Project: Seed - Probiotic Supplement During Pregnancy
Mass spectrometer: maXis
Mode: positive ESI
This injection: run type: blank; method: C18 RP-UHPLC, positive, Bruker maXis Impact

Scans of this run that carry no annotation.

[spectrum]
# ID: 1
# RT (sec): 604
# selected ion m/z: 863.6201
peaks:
117.092/100.0
447.299/90.1
505.342/82.4
389.257/81.3
175.135/80.1
621.426/69.3
563.386/65.8
679.470/61.2
186.126/53.9
233.177/50.2
737.516/44.9
157.104/44.6
795.557/40.3
331.211/36.2
115.076/35.4
853.602/33.7
215.148/28.7
157.124/28.2
680.473/26.3
561.372/26.2
99.081/25.9
371.245/24.9
738.518/24.4
448.304/24.2
564.389/22.6
445.284/21.0
677.453/20.3
313.203/20.2

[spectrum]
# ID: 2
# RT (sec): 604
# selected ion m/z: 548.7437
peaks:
117.090/100.0
115.077/73.8
87.045/71.3
175.132/67.7
337.113/46.1
99.081/34.1
157.123/31.5
118.095/25.6

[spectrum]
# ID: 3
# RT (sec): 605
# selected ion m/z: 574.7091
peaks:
571.394/100.0
571.727/45.9
572.063/18.2
571.060/16.5
572.396/6.4
505.342/5.9
174.073/5.8
563.381/5.5
447.299/5.2
249.063/4.5
247.050/4.4
307.112/3.8
365.150/3.7
423.194/3.4
289.097/3.2
481.235/3.1
389.259/2.7
209.033/2.6
191.022/2.3
175.134/2.2
337.107/2.1
570.725/2.1
117.092/2.0

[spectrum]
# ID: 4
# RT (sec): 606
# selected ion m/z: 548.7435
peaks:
117.091/100.0
87.045/80.2
175.135/57.4
115.077/35.1
337.105/27.3
546.411/25.0
262.256/22.3
99.081/20.7
261.150/19.0

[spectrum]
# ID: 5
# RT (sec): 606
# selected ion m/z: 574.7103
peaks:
571.394/100.0
571.729/42.8
572.062/12.9
571.059/12.3
174.075/6.4
337.107/6.4
447.298/6.1
572.394/5.9
249.067/4.9
203.094/4.4
505.343/4.3
115.077/4.1
563.387/4.1
191.021/3.3
365.147/3.3
389.251/3.3
305.092/3.1
570.732/3.0
307.106/2.9
249.042/2.8
572.735/2.5
157.121/2.3
117.090/2.3
261.112/2.1
506.337/2.1
367.152/2.0
247.050/2.0

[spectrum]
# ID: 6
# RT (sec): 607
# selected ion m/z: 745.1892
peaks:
745.187/100.0
743.578/3.9
281.055/3.8
725.833/3.2
496.332/3.0
117.092/2.9
337.110/2.7
725.503/2.4
743.527/2.4
115.077/2.4
157.124/2.4
467.313/2.4
742.529/2.3
299.063/1.8
262.254/1.8
726.182/1.7
203.095/1.7
361.034/1.7
742.596/1.6
554.886/1.5
743.474/1.4
233.172/1.4
415.043/1.4
431.088/1.4
737.515/1.4
726.839/1.2
266.846/1.2
742.179/1.2

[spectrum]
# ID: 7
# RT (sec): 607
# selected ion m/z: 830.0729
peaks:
830.071/100.0
447.299/46.0
389.256/43.0
563.384/41.0
621.426/40.0
117.091/37.5
679.468/37.2
505.343/37.0
737.514/31.0
175.135/29.5
795.559/20.2
115.076/18.7
233.177/17.9
157.104/16.5
186.125/15.6
157.122/15.4
331.212/13.6
619.412/13.4
99.081/12.8
561.368/12.5
445.282/11.6
738.518/11.3
313.201/10.4
503.326/10.3
387.240/9.9
622.433/9.5
506.344/9.4
680.475/9.4

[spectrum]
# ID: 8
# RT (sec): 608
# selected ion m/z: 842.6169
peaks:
621.428/100.0
389.258/86.5
447.301/82.8
563.386/81.2
505.343/78.1
175.136/71.0
679.469/69.7
737.509/69.1
117.091/66.6
186.126/56.0
795.559/50.9
680.473/44.6
337.112/42.3
738.516/40.5
506.345/37.8
115.077/35.6
99.079/34.6
796.562/32.7

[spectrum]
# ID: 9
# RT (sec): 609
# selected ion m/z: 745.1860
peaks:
745.188/100.0
743.572/6.2
117.092/3.4
337.103/2.5
725.847/2.1
299.068/1.8
281.058/1.7
742.522/1.6
726.175/1.4
743.029/1.4
115.078/1.3
680.474/1.3
725.498/1.2
365.146/1.2
99.084/1.1
416.037/1.1
679.481/1.0
726.516/1.0

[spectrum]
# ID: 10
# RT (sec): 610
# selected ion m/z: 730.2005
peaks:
262.257/100.0
263.259/41.4
726.510/23.8
280.268/19.7
546.535/15.2
726.844/15.0
117.092/13.9
175.135/11.7
186.125/8.9
505.339/8.8
547.538/8.2
137.109/7.9
563.386/6.7
250.257/6.7
679.464/6.4
157.124/6.4
115.077/6.2
727.178/6.0
621.435/6.0
264.263/5.8
447.290/5.8
528.521/5.6
709.591/5.3
389.259/5.2
166.129/5.1
726.168/4.7
727.450/4.7
108.085/4.4

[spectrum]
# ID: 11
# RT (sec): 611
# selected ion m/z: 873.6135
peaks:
873.615/100.0
845.102/2.4
844.591/1.3
337.107/1.0
175.135/0.9
505.340/0.8
845.593/0.8
871.586/0.8
846.084/0.8
737.509/0.7
117.091/0.7
679.469/0.6
870.549/0.6
621.431/0.6
692.667/0.5
872.113/0.5

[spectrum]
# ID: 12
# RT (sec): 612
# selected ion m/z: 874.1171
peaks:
874.117/100.0
872.606/15.0
871.597/0.8
872.098/0.7
117.093/0.6
621.424/0.5
389.252/0.5

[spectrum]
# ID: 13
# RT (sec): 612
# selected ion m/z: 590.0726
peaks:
590.072/100.0
505.327/1.1
587.556/1.0
587.439/1.0
337.109/0.9
207.022/0.9
264.273/0.9
365.143/0.9

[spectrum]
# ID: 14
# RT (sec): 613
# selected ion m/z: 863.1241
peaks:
563.382/100.0
447.299/98.3
505.343/94.6
389.258/94.1
117.092/91.1
175.133/88.6
737.511/81.0
621.425/79.1
186.126/72.8
679.470/70.6
795.556/64.6
157.123/56.9
115.076/56.4
233.177/46.8
157.105/45.6
853.603/41.5
738.512/40.1
619.414/35.1
99.082/35.0
503.326/32.0
680.474/31.6
677.455/31.2
390.257/30.5
561.367/29.3
313.206/28.4
387.239/28.4
448.303/25.5
331.213/25.0

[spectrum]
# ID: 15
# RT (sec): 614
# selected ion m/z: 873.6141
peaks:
873.615/100.0
871.598/0.6

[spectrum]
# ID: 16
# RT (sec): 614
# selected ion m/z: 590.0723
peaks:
590.071/100.0
505.342/1.0
174.071/0.9
232.115/0.8
233.117/0.7
563.380/0.7
87.044/0.6
117.092/0.6
365.146/0.6
539.279/0.6
389.254/0.6

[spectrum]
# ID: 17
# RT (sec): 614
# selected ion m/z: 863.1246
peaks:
505.341/100.0
447.298/98.2
563.385/86.6
117.092/86.4
389.256/81.6
175.134/76.1
621.426/74.1
737.514/71.7
679.469/70.2
186.125/64.1
795.553/55.4
157.122/49.7
233.178/47.7
115.076/43.5
157.105/42.9
622.430/37.5
445.283/35.4
619.411/34.8
853.599/34.1
331.213/32.9
313.202/31.4
99.082/29.9
680.474/28.6
503.327/28.4
564.387/28.3
506.345/28.2
561.368/25.5
448.304/24.7

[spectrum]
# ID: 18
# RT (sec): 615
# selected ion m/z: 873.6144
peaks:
873.615/100.0
872.606/12.0
873.109/11.7
873.946/0.6

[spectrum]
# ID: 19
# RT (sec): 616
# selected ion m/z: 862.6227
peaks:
117.092/100.0
447.299/95.1
505.341/87.6
389.255/77.5
679.470/77.0
563.384/74.7
737.513/73.5
175.134/72.1
621.428/69.7
795.553/48.9
115.076/47.6
186.125/47.1
233.177/42.9
157.105/40.3
853.598/37.7
859.093/36.2
157.123/33.8
680.471/31.0
622.430/29.9
331.213/29.2
506.345/28.4
99.081/27.9
448.303/26.8
445.284/26.3
503.326/26.2
738.518/26.1
859.594/25.7
564.387/24.4

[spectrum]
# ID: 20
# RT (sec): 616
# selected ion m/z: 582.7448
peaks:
389.257/100.0
409.271/80.7
447.299/72.9
380.251/69.9
467.314/58.2
117.091/53.3
505.342/50.9
496.334/45.8
438.293/45.0
313.201/41.2
175.135/39.3
380.752/36.1
351.227/35.6
331.211/34.4
445.284/31.4
371.242/30.8
525.354/30.1
409.774/29.5
503.326/28.5
115.076/27.8
467.817/27.8
390.259/25.4
496.839/24.9
563.388/24.1
387.238/22.2
233.177/21.1
351.727/19.7
157.102/19.3

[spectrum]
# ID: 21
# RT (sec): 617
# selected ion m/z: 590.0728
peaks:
590.072/100.0
249.067/1.1
247.050/0.7
174.072/0.7
99.081/0.7
203.094/0.6
505.342/0.6
191.025/0.5
563.383/0.5
117.091/0.5

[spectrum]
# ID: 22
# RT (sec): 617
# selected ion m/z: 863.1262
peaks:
447.299/100.0
621.427/87.9
389.256/84.3
117.092/84.1
505.342/81.7
563.385/79.9
175.135/74.8
679.469/73.2
737.512/68.9
795.556/50.6
186.125/46.8
233.177/45.4
157.105/44.6
115.076/40.6
157.122/40.0
99.081/37.2
853.599/35.0
331.214/33.2
619.413/27.1
680.470/26.8
506.346/26.6
448.301/26.2
561.369/25.9
622.430/25.3
738.515/24.6
313.202/23.4
564.387/23.4
503.325/22.4

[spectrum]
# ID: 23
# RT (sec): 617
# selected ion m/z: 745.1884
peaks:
745.188/100.0
175.135/1.6
117.091/1.5
505.340/1.4
264.272/1.4
87.044/1.3
108.087/1.2
743.582/1.0
157.123/1.0
166.130/0.9
233.180/0.9
621.429/0.8
447.305/0.7
563.382/0.7
99.081/0.7
252.272/0.7
389.258/0.6
438.798/0.6
429.286/0.6
725.833/0.6
300.068/0.6
737.513/0.5
115.077/0.5
225.049/0.5
147.065/0.5
176.142/0.5
313.205/0.5
742.527/0.5

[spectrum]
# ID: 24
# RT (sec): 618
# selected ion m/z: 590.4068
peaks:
590.407/100.0
447.297/0.8
249.063/0.8
115.076/0.7
563.383/0.7
247.048/0.7
505.334/0.6
389.254/0.6
117.093/0.6
175.135/0.6

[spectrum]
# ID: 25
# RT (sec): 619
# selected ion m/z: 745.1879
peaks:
745.188/100.0
117.091/2.8
175.133/2.8
743.573/2.0
438.296/1.4
679.474/1.3
737.520/1.2
233.177/1.2
115.077/1.1
99.082/1.0
467.323/1.0
157.123/0.9
496.834/0.8
741.591/0.8
371.247/0.7
380.254/0.7
621.441/0.6
505.346/0.6
313.199/0.6
186.123/0.6
409.265/0.6
299.059/0.6
554.378/0.5
583.396/0.5
252.269/0.5
337.108/0.5
447.292/0.5
563.380/0.5

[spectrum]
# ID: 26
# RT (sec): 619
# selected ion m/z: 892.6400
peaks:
117.092/100.0
447.298/94.8
186.126/90.4
175.135/89.4
389.256/89.3
505.339/88.5
621.427/79.5
679.470/75.3
563.385/69.1
737.515/61.4
157.104/56.0
157.123/52.9
795.555/50.1
233.177/48.9
853.598/35.4
622.430/34.7
115.076/31.8
99.081/31.4
738.519/30.6
215.147/29.8
680.477/28.0
81.031/27.8
564.387/26.8
796.562/25.0
331.214/24.6
506.343/23.7
854.601/23.2
677.455/21.7

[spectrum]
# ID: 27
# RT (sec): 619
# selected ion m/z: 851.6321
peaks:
117.092/100.0
175.134/99.6
108.087/76.3
157.124/57.0
233.177/54.4
115.077/53.4
137.107/42.8
87.045/31.5
99.081/25.5
291.220/25.0
166.129/23.5
101.096/17.2
367.274/16.1
309.229/14.2
176.139/11.0
204.156/10.8
159.138/10.4
425.317/10.4
234.183/8.3
118.096/7.5
215.166/7.2
173.118/7.0
273.207/6.7
483.358/6.6
97.066/6.1
195.150/6.0
349.263/5.5
133.085/5.1

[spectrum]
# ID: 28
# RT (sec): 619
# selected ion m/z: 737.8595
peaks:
467.315/100.0
409.271/91.2
438.292/87.1
496.337/76.9
525.354/64.6
380.252/54.5
409.775/48.3
447.298/46.7
554.382/45.1
117.092/44.8
525.854/38.9
496.841/38.2
505.343/37.4
389.254/36.0
175.135/33.4
467.815/30.2
497.339/28.6
554.880/25.2
438.797/24.7
583.405/24.4
679.473/24.0
583.903/23.9
342.226/22.1
563.389/21.3
313.205/20.3
495.330/20.1
371.243/19.8
351.731/19.3

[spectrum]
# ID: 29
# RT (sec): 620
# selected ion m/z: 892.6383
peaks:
117.092/100.0
447.298/77.0
175.134/75.7
679.468/71.3
505.342/66.9
389.255/66.7
563.383/65.1
186.124/62.9
621.428/55.7
737.513/51.5
233.177/39.6
157.122/38.5
157.105/38.4
795.559/35.2
331.214/27.1
215.148/26.8
115.076/25.3
853.599/24.7
680.471/24.1
81.032/23.9
738.516/21.9
448.300/21.4
244.168/19.3
503.323/18.5
313.203/18.5
677.453/18.2
796.562/17.5
622.427/17.4

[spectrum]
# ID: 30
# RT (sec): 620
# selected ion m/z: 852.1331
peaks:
117.091/100.0
175.134/76.6
108.086/64.8
115.075/49.6
233.176/43.4
87.044/32.2
157.124/31.1
99.081/30.7
137.107/25.5
166.129/25.3
215.165/12.4
291.217/11.7
204.156/11.1
101.097/10.5
425.312/10.1
309.232/9.2
367.272/9.1
118.095/8.5
97.066/7.2
176.136/5.8
231.162/5.6
483.361/5.6
159.138/5.3
251.189/4.6
337.105/4.4
158.126/4.2
59.053/4.1
81.071/3.8

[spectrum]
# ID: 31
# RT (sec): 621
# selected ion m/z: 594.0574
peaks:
590.742/100.0
591.075/51.8
590.408/21.5
591.409/19.2
591.744/7.7
447.294/4.0
505.343/3.9
563.383/3.5
590.073/3.0
249.064/2.3
389.251/2.1

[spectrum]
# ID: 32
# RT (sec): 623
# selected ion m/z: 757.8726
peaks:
737.515/100.0
447.299/81.9
117.092/76.8
438.294/72.4
409.270/71.0
496.334/70.7
467.315/68.1
389.255/66.0
525.357/63.3
679.476/56.7
380.251/56.3
563.381/53.4
621.431/51.7
467.818/45.9
186.124/43.6
622.430/41.9
409.776/39.7
438.801/37.2
157.121/34.7
738.520/33.4
505.339/32.0
496.842/30.7
525.858/30.3
554.373/30.2
313.201/30.0
331.212/28.9
175.134/28.3
233.174/25.7

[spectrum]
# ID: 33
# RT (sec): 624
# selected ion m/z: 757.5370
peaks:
496.335/100.0
737.514/74.7
438.294/60.6
467.315/59.9
389.253/58.7
525.354/54.9
563.383/53.9
447.299/51.4
409.773/47.2
679.468/46.8
467.813/44.3
380.250/43.5
409.272/41.7
554.377/38.4
117.091/37.2
496.838/36.6
186.126/34.2
505.338/31.8
621.434/30.8
313.200/28.5
175.135/27.8
438.795/26.8
525.859/24.4
612.424/23.4
622.431/22.4
757.530/21.9
157.105/21.2
738.515/20.2

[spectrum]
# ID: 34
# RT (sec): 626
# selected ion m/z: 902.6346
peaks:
902.634/100.0
901.125/1.4
900.620/1.0
389.253/0.8
737.504/0.8
621.435/0.7
679.471/0.7
117.091/0.6
505.336/0.6
447.297/0.6
563.381/0.5
157.123/0.5
795.557/0.5
233.177/0.5

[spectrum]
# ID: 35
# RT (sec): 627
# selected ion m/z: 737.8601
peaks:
438.292/100.0
496.334/75.7
467.315/74.2
409.271/68.8
525.354/54.1
554.375/46.4
447.297/43.5
505.342/43.3
380.249/39.2
525.859/38.9
117.092/36.7
389.256/35.0
467.815/32.6
583.399/31.9
438.790/31.4
186.125/31.2
409.773/28.8
351.228/28.3
175.134/27.7
496.839/26.8
612.420/25.9
563.384/23.6
157.103/22.7
583.900/22.4
233.176/21.6
679.471/20.8
380.752/20.7
371.246/18.2

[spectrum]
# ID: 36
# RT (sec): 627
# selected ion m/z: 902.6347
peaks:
902.635/100.0
901.115/0.8
737.508/0.7
621.430/0.6
505.346/0.5
900.602/0.5

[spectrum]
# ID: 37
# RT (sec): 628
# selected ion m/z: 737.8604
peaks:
438.291/100.0
409.269/86.9
467.316/76.7
525.356/72.2
496.334/69.5
467.814/49.4
380.250/48.3
447.298/47.9
438.796/40.6
409.771/39.9
554.375/38.3
117.092/37.5
583.397/37.0
389.257/36.7
351.231/28.9
496.838/27.5
175.135/27.4
505.338/26.4
525.856/26.0
186.125/25.8
380.752/25.7
554.878/22.8
331.213/21.3
351.729/20.8
621.429/19.6
371.243/19.1
99.080/19.1
157.124/18.7

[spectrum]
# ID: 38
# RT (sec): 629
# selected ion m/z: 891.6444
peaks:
117.092/100.0
447.298/85.4
621.426/76.4
389.254/72.8
505.340/68.7
175.134/66.8
737.512/63.4
563.383/62.4
679.469/61.5
888.111/57.8
157.122/55.8
795.556/55.2
186.126/46.6
115.075/45.8
888.616/42.8
233.177/37.8
157.105/37.7
99.081/37.4
853.598/34.8
738.513/32.3
331.213/29.7
677.450/28.7
503.326/26.4
622.430/24.8
561.367/23.9
619.411/23.8
564.387/22.5
680.469/22.2

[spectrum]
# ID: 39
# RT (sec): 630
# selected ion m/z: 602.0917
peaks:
409.271/100.0
389.254/91.1
438.291/78.0
447.298/76.6
467.315/74.3
380.251/61.0
505.339/53.7
117.091/50.5
175.134/47.6
409.776/44.4
467.816/41.6
438.795/38.7
331.212/37.6
313.202/35.6
525.360/35.3
496.339/34.7
351.228/34.5
563.381/34.2
186.125/33.6
437.286/31.7
371.244/30.6
115.075/29.5
503.323/28.1
380.752/27.4
599.737/26.6
390.256/26.0
351.731/25.2
496.832/24.2

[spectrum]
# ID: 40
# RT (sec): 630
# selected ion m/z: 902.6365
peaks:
902.634/100.0
389.256/0.6
679.469/0.5
563.383/0.5
737.510/0.5
186.126/0.5

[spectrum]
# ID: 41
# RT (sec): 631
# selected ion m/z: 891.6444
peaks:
355.074/100.0
117.091/87.4
447.298/81.2
505.340/71.5
679.469/70.0
621.428/69.7
563.383/64.0
175.134/58.0
888.111/55.4
737.511/51.7
389.255/51.2
186.126/49.5
795.555/47.8
157.105/46.0
233.177/44.7
888.615/39.4
853.595/38.2
157.122/35.1
115.076/31.3
738.514/30.6
356.075/28.3
429.094/28.2
680.472/28.1
299.064/25.4
887.609/24.5
331.212/24.3
371.104/24.2
313.203/24.0

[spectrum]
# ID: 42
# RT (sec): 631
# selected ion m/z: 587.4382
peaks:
117.092/100.0
175.134/61.8
87.044/41.6
99.081/28.3
558.026/24.5
157.122/22.8
115.076/19.5
233.177/18.0
108.085/12.8
176.139/11.5
337.108/6.8
79.064/6.7
159.136/6.3
309.230/6.0
118.096/5.7
145.103/5.6

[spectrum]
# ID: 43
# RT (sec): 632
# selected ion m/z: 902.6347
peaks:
902.635/100.0
679.473/0.7
447.302/0.7
505.342/0.6
621.424/0.6
389.254/0.6
175.135/0.5

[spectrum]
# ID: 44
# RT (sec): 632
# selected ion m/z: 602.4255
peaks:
447.300/100.0
438.291/88.5
389.254/74.4
467.315/70.6
409.271/69.1
380.251/68.3
117.092/56.9
505.340/56.1
467.819/44.0
313.204/43.9
331.211/43.3
496.335/39.2
525.358/39.1
438.792/37.5
175.133/36.2
351.229/35.8
371.243/34.9
409.774/29.7
563.380/28.3
448.302/26.7
342.224/25.9
496.837/24.9
233.176/23.8
157.104/23.7
115.076/22.6
445.284/21.1
599.399/21.1
186.126/20.6

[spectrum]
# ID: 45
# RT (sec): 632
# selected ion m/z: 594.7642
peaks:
117.091/100.0
447.296/72.6
389.255/68.2
108.087/66.0
505.343/65.8
175.133/62.0
87.044/56.0
563.383/46.1
157.124/45.3
115.076/42.7
233.176/31.8
99.081/31.6
137.108/28.4
81.031/25.8
331.213/22.1
313.204/21.6
371.245/21.0
166.128/18.7
448.300/17.7
564.389/17.0
506.346/16.9
445.284/15.1
390.256/15.0
186.126/13.8
195.150/13.3
291.218/13.1
561.363/12.4
255.160/12.2

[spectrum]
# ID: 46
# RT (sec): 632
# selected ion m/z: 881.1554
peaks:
175.134/100.0
117.091/93.1
108.086/64.4
115.076/46.4
233.177/45.0
157.123/41.7
137.108/36.9
99.081/28.3
166.129/26.2
87.045/19.9
291.219/18.2
367.273/10.8
309.230/10.3
159.139/10.1
101.098/9.7
425.312/9.7
234.180/8.1
118.095/7.1
215.167/7.0
195.148/6.7
173.118/6.6
251.190/6.3
176.136/6.0
483.355/5.9
349.261/5.5
231.161/5.4
97.064/5.3
745.181/4.8

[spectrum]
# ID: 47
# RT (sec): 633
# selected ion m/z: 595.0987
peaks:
447.296/100.0
175.135/92.2
563.383/86.1
108.087/82.8
117.092/82.3
389.255/81.5
157.124/64.4
505.342/63.1
99.081/60.6
87.045/58.0
137.106/39.9
166.130/35.1
115.076/34.8
81.031/33.7
233.177/33.2
448.298/28.1
371.243/26.1
331.213/25.7
313.201/21.5
487.328/19.6
506.344/19.2
429.289/18.6
186.125/18.1
255.158/16.5
387.239/15.6
234.182/15.1
291.223/15.0
503.322/14.3

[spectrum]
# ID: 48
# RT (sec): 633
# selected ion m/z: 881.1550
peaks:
117.092/100.0
175.134/83.5
108.086/74.2
115.076/39.9
233.177/36.9
87.044/35.4
157.123/34.0
137.108/27.2
99.081/27.0
291.221/11.5
425.316/10.6
166.128/10.3
367.271/10.2
101.097/8.1
176.137/7.8
251.185/6.0
231.162/5.6
159.136/5.6
745.182/5.4
483.362/5.2
118.095/5.0
195.151/5.0
173.117/4.9
215.168/3.8
88.049/3.8
234.180/3.6
309.233/3.5
59.053/3.4

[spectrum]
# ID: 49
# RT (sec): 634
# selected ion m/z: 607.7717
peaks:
117.092/100.0
203.096/98.8
232.117/89.6
174.073/78.3
505.339/75.2
447.300/71.0
175.135/66.3
389.254/50.8
87.045/49.0
438.290/48.3
467.314/42.9
496.333/37.5
157.123/36.4
155.081/35.5
261.136/34.4
313.200/34.2
233.181/33.0
99.080/32.5
249.063/32.5
331.210/31.8
108.086/30.6
525.349/30.5

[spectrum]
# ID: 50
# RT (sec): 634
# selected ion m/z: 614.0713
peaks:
610.756/100.0
117.092/34.1
610.422/32.7
611.090/28.5
563.384/28.1
447.295/27.6
505.339/24.2
175.134/17.2
389.253/17.1
249.062/14.2
247.051/14.1
365.151/13.0
174.073/12.8
115.076/12.5
614.074/12.5
233.176/12.0
87.044/9.5
610.093/8.9
108.087/8.8
307.108/8.7
157.123/7.9
99.080/7.1
191.018/6.8
611.425/6.5
448.303/6.3
597.325/6.3
166.129/6.2
209.038/6.1

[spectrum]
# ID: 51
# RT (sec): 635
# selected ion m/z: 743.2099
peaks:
117.092/100.0
175.133/63.6
115.076/45.5
157.123/40.9
99.083/34.8
233.177/33.4
737.508/32.8
389.255/30.0
447.298/27.9
438.290/27.2
87.045/25.4
505.340/24.6
496.335/23.1
299.064/22.6
380.248/21.9
215.144/20.8
554.381/20.8
467.317/20.7
359.033/20.1
409.770/19.1
176.137/18.9
281.055/18.5
380.761/18.2
496.840/17.7
525.364/16.4
679.468/16.3
741.609/15.2
621.419/15.1
